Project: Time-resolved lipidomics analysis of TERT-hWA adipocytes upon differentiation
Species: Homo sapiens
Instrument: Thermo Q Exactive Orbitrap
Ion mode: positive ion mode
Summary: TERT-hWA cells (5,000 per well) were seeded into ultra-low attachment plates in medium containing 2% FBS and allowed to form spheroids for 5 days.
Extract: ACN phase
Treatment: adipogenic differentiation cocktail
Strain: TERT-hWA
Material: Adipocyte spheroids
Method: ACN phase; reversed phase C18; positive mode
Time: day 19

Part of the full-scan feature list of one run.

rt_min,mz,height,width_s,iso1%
10.33,499.9058,4.9e4,11,-
10.33,304.2121,4.6e4,33,-
10.33,399.1782,4.6e4,16,-
10.33,251.1271,4.5e4,38,-
10.33,283.2261,4.2e4,16,-
10.33,385.2353,3.9e4,11,-
10.38,450.3214,3.8e4,13,-
10.42,778.0717,8.6e4,14,-
10.42,754.5060,5.4e4,16,-
10.42,480.3531,4.7e4,19,-
10.42,320.2432,3.9e4,19,-
10.47,754.0737,1.3e5,19,56
10.47,764.1014,1.0e5,11,-
10.47,844.0834,1.0e5,14,-
10.47,698.5155,9.3e4,13,-
10.47,699.5173,8.3e4,11,-
10.47,531.4415,7.3e4,35,-
10.47,727.5700,7.0e4,16,-
10.47,296.2436,6.2e4,173,-
10.47,379.2519,5.1e4,30,-
10.47,651.8662,4.4e4,24,-
10.51,860.5707,1.9e5,22,57
10.51,775.0943,1.9e5,19,-
10.51,736.6063,1.6e5,19,59
10.51,810.0886,1.6e5,16,-
10.51,877.5760,1.4e5,11,92
10.51,901.5439,1.2e5,22,43
10.51,1115.5323,1.1e5,16,56
10.51,895.5474,1.0e5,25,-
10.51,969.5299,9.6e4,30,-
10.51,859.5619,8.8e4,16,-
10.51,912.0684,8.3e4,22,-
10.51,1037.5192,8.2e4,19,-
10.51,734.2174,6.0e4,19,-
10.56,842.5782,1.8e5,19,-
10.56,1047.5484,1.7e5,25,59
10.56,685.5515,1.4e5,65,42
10.56,1151.8951,1.4e5,14,115
10.56,753.5023,1.4e5,25,-
10.56,490.4265,1.2e5,14,-
10.56,764.5602,9.5e4,16,-
10.56,873.5681,9.4e4,19,-
10.56,553.1979,4.8e4,71,-
10.56,253.2163,4.0e4,33,-
10.60,513.3712,1.5e5,16,-
10.60,492.4426,1.2e5,16,-
10.60,739.2279,5.8e4,16,-
10.60,690.5407,5.5e4,19,-
10.65,720.5546,1.6e5,44,43
10.65,717.5918,1.3e5,22,-
10.65,739.5480,1.0e5,25,-
10.65,553.4228,6.9e4,35,-
10.65,350.9873,5.1e4,33,-
10.65,306.2429,4.9e4,27,-
10.65,300.1807,4.8e4,46,-
10.70,744.4938,1.8e5,14,-
10.70,556.4941,1.6e5,16,39
10.70,774.2547,1.3e5,11,70
10.70,393.2884,9.7e4,122,-
10.70,812.4765,6.6e4,14,-
10.74,572.4890,7.8e4,11,-
10.74,880.4667,4.6e4,11,-
10.74,541.4512,4.6e4,73,-
10.74,271.2270,4.5e4,35,-
10.74,299.2583,4.1e4,63,-
10.79,854.4501,1.4e5,14,-
10.79,452.2779,7.9e4,14,-
10.79,922.4385,7.8e4,11,-
10.79,812.6081,5.7e4,35,-
10.79,812.5408,5.6e4,14,-
10.79,377.3265,4.6e4,38,-
10.79,302.2327,3.9e4,25,-
10.83,792.6046,1.6e5,14,67
10.83,745.4954,1.5e5,22,57
10.83,796.5272,1.1e5,16,56
10.83,753.4236,1.0e5,16,-
10.83,777.5682,9.7e4,11,-
10.83,767.6287,7.1e4,22,-
10.83,411.1725,5.8e4,157,-
10.88,1075.7141,1.8e5,16,80
10.88,721.5083,1.7e5,16,-
10.88,489.3948,6.8e4,16,-
10.88,270.3157,5.1e4,16,-
10.92,580.4945,7.3e4,14,-
10.97,585.4500,1.3e5,16,49
10.97,608.5259,1.1e5,27,45
10.97,668.6198,5.4e4,19,-
10.97,310.2230,4.5e4,83,-
10.97,420.2601,3.9e4,14,-
11.01,494.8301,6.2e4,32,-
11.01,626.8458,6.1e4,32,-
11.01,269.0746,4.6e4,22,-
11.06,513.3717,4.8e4,19,-
11.06,731.5788,4.6e4,19,-
11.06,286.2017,4.5e4,143,-
11.06,415.1861,4.4e4,22,-
11.06,562.8182,4.3e4,32,-
11.06,630.8056,3.7e4,16,-
11.10,740.5572,1.1e5,38,48
11.10,274.8816,5.1e4,27,-
11.10,373.0697,4.5e4,24,-
11.10,514.8762,4.3e4,19,-
11.10,310.9132,4.3e4,22,-
11.15,373.1398,5.1e4,234,-
11.15,694.8344,4.7e4,27,-
11.15,616.8172,4.5e4,30,-
11.15,390.2489,3.7e4,24,-
11.20,316.2123,5.6e4,625,-
11.20,332.9160,4.6e4,24,-
11.20,316.1757,4.2e4,27,-
11.20,448.3507,4.2e4,40,-
11.20,352.2484,3.6e4,16,-
11.20,360.3114,3.5e4,14,-
11.24,876.5695,7.8e4,29,53
11.24,505.3646,7.4e4,355,-
11.24,518.5156,6.3e4,16,-
11.24,798.5980,5.7e4,13,-
11.28,560.4717,1.1e5,13,-
11.28,553.3700,6.5e4,11,-
11.28,576.5568,6.4e4,11,-
11.28,300.2538,4.1e4,19,-
11.28,327.3817,4.0e4,16,-
11.33,766.5357,1.7e5,19,59
11.33,986.5297,1.3e5,21,41
11.33,624.5204,1.2e5,16,-
11.33,779.0811,1.0e5,24,80
11.33,629.4770,9.2e4,13,-
11.33,1054.5179,6.2e4,21,-
11.33,760.6987,6.0e4,19,-
11.33,976.4991,5.8e4,13,-
11.33,598.5056,4.9e4,19,-
11.33,389.3466,4.6e4,105,-
11.37,840.5260,1.6e5,27,55
11.37,771.5749,1.3e5,19,102
11.37,284.1863,4.9e4,167,-
11.37,399.2507,4.1e4,37,-
11.42,867.5471,7.5e4,24,57
11.42,908.5145,7.1e4,21,-
11.46,898.4782,1.3e5,19,-
11.46,966.4674,9.0e4,13,-
11.46,824.5355,8.4e4,19,-
11.46,832.5840,8.3e4,27,48
11.46,858.5990,7.1e4,16,-
11.46,820.4616,7.0e4,13,-
11.46,795.5732,6.6e4,24,-
11.46,769.0525,5.5e4,11,-
11.46,350.2178,5.2e4,387,-
11.51,794.5695,7.5e4,13,-
11.51,692.5222,6.1e4,16,-
11.51,304.2124,4.9e4,553,-
11.51,336.2383,4.3e4,27,-
11.51,324.2750,4.0e4,53,-
11.55,812.5189,9.6e4,13,-
11.55,407.2834,5.7e4,102,-
11.60,326.2690,4.2e4,16,-
11.60,276.1811,3.7e4,59,-
11.64,738.6245,9.4e4,11,-
11.64,309.1675,3.4e4,11,-
11.68,752.5609,1.4e5,19,50
11.68,330.2642,3.9e4,32,-
11.73,480.1591,3.4e4,16,-
11.77,286.2746,3.7e4,59,-
11.82,328.3215,4.6e4,212,-
11.82,476.9059,3.8e4,24,-
11.82,367.1734,3.8e4,19,-
11.86,748.5861,7.2e4,51,-
11.86,431.2382,4.2e4,32,-
11.86,408.3112,3.9e4,24,-
11.91,610.6258,1.8e5,16,42
11.91,568.5790,1.8e5,16,40
11.91,1096.0480,1.7e5,13,78
11.91,949.7954,9.9e4,16,-
11.91,596.6102,8.4e4,16,-
11.91,572.8483,7.1e4,383,-
11.91,635.8802,4.2e4,29,-
11.91,886.7697,3.7e4,21,-
11.95,462.1472,7.8e4,173,-
11.95,562.8186,5.5e4,231,-
11.95,276.2175,4.5e4,107,-
11.95,315.1784,4.1e4,16,-
11.95,283.1757,4.1e4,32,-
11.95,320.2437,3.9e4,35,-
11.99,290.8669,8.8e4,384,-
11.99,532.5313,6.9e4,21,-
11.99,800.6171,6.5e4,38,-
11.99,384.3479,3.9e4,40,-
11.99,302.2331,3.9e4,24,-
11.99,297.1688,3.9e4,32,-
11.99,335.1749,3.7e4,27,-
12.04,712.2353,1.5e5,13,67
12.04,772.5236,8.9e4,11,-
12.04,252.2174,5.9e4,540,-
12.04,343.1735,4.4e4,119,-
12.04,312.2530,4.2e4,78,-
12.04,377.3270,3.9e4,37,-
12.08,750.5391,1.4e5,16,45
12.13,631.4711,1.0e5,11,-
12.13,1148.3287,8.6e4,11,-
12.13,276.1196,4.4e4,70,-
12.13,332.9997,3.7e4,62,-
12.17,513.3720,4.4e4,86,-
12.22,563.4660,1.8e5,13,-
12.22,752.5604,1.4e5,19,42
12.22,612.5579,1.2e5,11,-
12.22,814.4963,1.1e5,19,-
12.22,549.4886,8.8e4,11,-
12.22,882.4838,8.6e4,13,-
12.22,474.4893,7.0e4,19,-
12.22,766.5746,6.7e4,43,-
12.22,297.1315,4.2e4,59,-
12.26,679.4322,1.8e5,13,-
12.26,415.1862,4.3e4,145,-
12.26,360.3114,4.2e4,108,-
12.26,283.1906,3.6e4,49,-
12.31,747.1701,9.9e4,16,124
12.35,772.6222,1.5e5,46,49
12.35,641.5131,1.4e5,16,48
12.35,636.5578,1.2e5,16,-
12.35,838.6334,5.3e4,32,-
12.40,373.0700,3.8e4,60,-
12.40,541.4518,3.2e4,11,-
12.44,796.5860,5.8e4,11,-
12.44,408.3116,3.8e4,27,-
12.49,309.2840,4.2e4,19,-
12.49,431.2384,3.8e4,44,-
12.49,406.3299,3.6e4,57,-
12.49,260.1943,3.4e4,22,-
12.53,257.1001,4.3e4,33,-
12.53,302.2331,3.7e4,30,-
12.58,770.5706,1.2e5,19,46
12.58,717.5638,5.8e4,13,-
12.58,278.1319,3.7e4,19,-
12.58,536.8041,3.4e4,22,-
12.62,814.6331,1.4e5,62,50
12.62,768.5894,5.4e4,30,-
12.62,383.1693,3.8e4,27,-
12.62,326.2690,3.8e4,49,-
12.62,276.8790,3.6e4,24,-
12.67,673.4819,1.9e5,11,44
12.67,680.5838,1.6e5,14,-
12.67,375.0670,3.9e4,46,-
12.67,536.8787,3.5e4,13,-
12.71,426.8424,7.9e4,443,-
12.71,551.5524,6.7e4,14,-
12.71,421.8894,3.3e4,24,-
12.76,720.5912,8.0e4,46,-
12.80,647.4661,1.7e5,25,42
12.80,453.3261,1.2e5,1900,-
12.80,303.2900,4.1e4,62,-
12.80,284.9938,3.9e4,24,-
12.80,390.2492,3.7e4,68,-
12.85,300.2540,3.6e4,38,-
12.90,654.5678,1.2e5,25,55
12.90,790.5349,5.3e4,11,-
12.90,717.5640,4.4e4,22,-
12.90,367.1735,4.0e4,60,-
12.90,381.3414,3.5e4,16,-
12.90,342.3008,3.4e4,41,-
12.94,768.5531,1.1e5,19,-
12.94,285.2428,3.7e4,30,-
12.94,277.1424,3.5e4,22,-
12.94,293.1365,3.3e4,43,-
12.98,488.5045,7.6e4,19,-
12.98,878.5870,4.3e4,19,-
12.98,309.1679,3.7e4,35,-
13.03,845.8002,3.6e4,22,-
13.12,419.3526,1.2e5,16,-
13.12,548.4607,1.0e5,16,-
13.12,943.7379,9.7e4,19,64
13.12,358.8544,9.1e4,368,-
13.12,830.8092,4.6e4,62,-
13.12,309.2838,4.0e4,35,-
13.12,402.8252,3.6e4,52,-
13.12,320.2438,3.6e4,24,-
13.17,436.8712,1.3e5,381,-
13.17,590.5525,9.1e4,16,-
13.17,492.4422,5.7e4,14,-
13.17,271.2272,4.7e4,201,-
13.17,330.1704,4.0e4,30,-
13.17,765.5795,3.8e4,22,-
13.17,330.2643,3.8e4,16,-
13.21,759.6388,1.2e5,38,62
13.21,327.3820,3.8e4,30,-
13.26,786.2543,1.0e5,13,64
13.26,329.2303,4.5e4,62,-
13.26,335.1750,4.5e4,44,-
13.30,630.8059,4.8e4,191,-
13.30,355.2815,4.0e4,24,-
13.30,283.1756,3.7e4,16,-
13.35,756.5911,6.9e4,22,-
13.35,322.2229,5.0e4,423,-
13.39,494.8306,6.3e4,300,-
13.39,489.8770,3.8e4,19,-
13.44,536.8039,3.8e4,22,-
13.48,596.6099,1.2e5,16,48
13.48,799.6703,1.1e5,51,48
13.48,659.5005,6.9e4,11,-
13.48,624.6416,6.2e4,22,-
13.48,536.8786,4.7e4,35,-
13.48,303.2897,4.5e4,11,-
13.48,582.8633,4.4e4,30,-
13.48,297.1686,4.0e4,22,-
13.48,400.8282,3.9e4,54,-
13.52,652.6726,1.4e5,19,48
13.52,640.8350,6.2e4,316,-
13.52,639.6605,5.9e4,16,-
13.52,310.2231,5.2e4,97,-
13.52,316.1755,4.2e4,89,-
13.57,276.2175,4.7e4,139,-
13.57,276.8789,4.2e4,32,-
13.62,633.4863,1.0e5,11,-
13.62,384.3477,4.6e4,56,-
13.66,752.5580,8.1e4,13,-
13.66,635.8805,4.4e4,57,-
13.66,407.2821,3.5e4,54,-
13.66,408.3115,3.4e4,13,-
13.70,431.2381,3.8e4,30,-
13.75,586.5418,7.9e4,13,-
13.75,276.1810,4.2e4,86,-
13.75,326.2689,4.1e4,40,-
13.80,802.6337,4.2e4,21,-
13.84,726.2875,1.9e5,13,69
13.84,708.8212,4.8e4,161,-
13.88,698.7930,3.9e4,97,-
13.93,377.3270,4.6e4,100,-
13.97,772.6223,9.0e4,54,42
13.97,284.9937,4.5e4,40,-
13.97,406.3298,3.8e4,21,-
14.02,685.5383,1.6e5,24,46
14.06,810.6830,9.8e4,16,-
14.06,832.6654,9.3e4,11,-
14.06,820.7794,3.8e4,40,-
14.11,835.6678,1.3e5,45,46
14.11,792.6723,7.0e4,16,-
14.11,456.2306,5.7e4,316,-
14.11,480.1588,4.2e4,43,-
14.11,366.2644,4.0e4,53,-
14.15,797.6279,9.6e4,27,46
14.15,312.2530,4.2e4,37,-
14.15,283.1757,4.0e4,40,-
14.15,278.1318,4.0e4,48,-
14.15,342.3007,3.8e4,19,-
14.15,284.1863,3.8e4,19,-
14.15,276.8788,3.5e4,16,-
14.15,703.8676,3.4e4,29,-
14.19,336.2385,4.0e4,19,-
14.19,300.2539,3.8e4,64,-
14.24,271.1897,4.0e4,115,-
14.24,776.8065,4.0e4,21,-
14.24,352.9839,3.8e4,56,-
14.28,322.2957,4.8e4,43,-
14.28,774.6354,3.7e4,32,-
14.33,258.1705,4.5e4,258,-
14.33,468.8158,3.8e4,56,-
14.33,495.8348,3.5e4,27,-
14.33,293.2101,3.5e4,35,-
14.33,672.5267,3.3e4,16,-
14.37,359.2544,4.7e4,234,-
14.42,310.2011,3.7e4,19,-
14.42,295.9429,3.6e4,29,-
14.46,702.4139,5.5e4,13,-
14.46,816.6498,4.2e4,27,-
14.46,400.8281,3.9e4,19,-
14.51,806.6494,9.0e4,11,-
14.55,381.3415,4.1e4,61,-
14.59,536.8040,3.6e4,32,-
14.64,635.8803,4.5e4,109,-
14.64,809.6516,4.5e4,27,-
14.64,286.2745,3.9e4,61,-
14.68,341.1944,3.4e4,21,-
14.73,1042.8043,3.9e4,32,-
14.73,406.3300,3.5e4,13,-
14.73,300.1139,3.4e4,16,-
14.77,489.8771,3.3e4,19,-
14.86,845.8005,4.3e4,21,-
14.86,421.8892,4.0e4,62,-
14.91,326.2545,3.8e4,27,-
14.91,432.9194,3.4e4,24,-
14.95,327.3820,4.6e4,142,-
14.95,399.2506,4.2e4,40,-
15.04,645.5440,8.8e4,32,-
15.04,954.7567,3.8e4,40,-
15.09,694.7199,8.9e4,13,-
15.09,631.5551,5.9e4,11,-
15.09,283.1757,3.9e4,32,-
15.09,271.2272,3.8e4,37,-
15.13,462.1474,7.8e4,171,-
15.13,708.6150,4.7e4,21,-
15.18,278.1318,4.3e4,32,-
15.18,538.8006,3.5e4,40,-
15.22,619.5284,9.5e4,13,-
15.22,415.1860,4.4e4,32,-
15.22,420.2603,4.1e4,27,-
15.31,383.1691,4.4e4,104,-
15.31,300.2539,4.2e4,29,-
15.31,536.8791,4.2e4,120,-
15.31,346.0323,3.9e4,21,-
15.31,295.9428,3.6e4,43,-
15.31,439.8726,3.6e4,24,-
15.35,320.2437,4.0e4,112,-
